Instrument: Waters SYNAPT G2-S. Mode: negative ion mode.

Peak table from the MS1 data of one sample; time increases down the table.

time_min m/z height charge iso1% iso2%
12.73 707.485 7.8e2 - - -
12.73 822.527 7.5e2 - - -
12.73 719.519 7.2e2 - - -
12.73 733.501 7.2e2 - - -
12.73 765.518 7.2e2 - - -
12.73 735.515 7.0e2 - - -
12.73 885.552 6.9e2 - - -
12.73 491.483 6.8e2 - - -
12.73 529.312 6.8e2 - - -
12.73 598.497 6.6e2 - - -
12.73 788.554 6.4e2 - - -
12.73 813.545 6.2e2 - - -
12.73 693.469 6.1e2 1 61 -
12.73 715.571 5.8e2 - - -
12.73 756.553 5.4e2 - - -
12.73 859.519 5.3e2 - - -
12.73 841.505 5.3e2 - - -
12.73 562.519 5.2e2 - - -
12.73 954.604 5.1e2 1 72 -
12.73 473.283 5.1e2 - - -
12.73 117.929 4.8e2 - - -
12.73 304.236 4.6e2 - - -
12.73 337.205 4.3e2 - - -
12.73 728.522 4.2e2 - - -
12.73 834.515 4.1e2 - - -
12.73 822.565 4.0e2 - - -
12.73 676.491 4.0e2 - - -
12.73 862.555 3.6e2 - - -
12.73 806.558 3.3e2 - - -
12.73 830.504 3.2e2 - - -
12.73 626.572 3.2e2 - - -
12.73 763.487 3.0e2 - - -
12.73 840.563 2.9e2 - - -
12.73 809.508 2.9e2 - - -
12.73 910.577 2.9e2 - - -
12.73 833.582 2.8e2 - - -
12.73 893.469 2.8e2 - - -
12.74 725.519 7.4e2 - - -
12.74 690.507 7.3e2 - - -
12.74 732.498 5.8e2 - - -
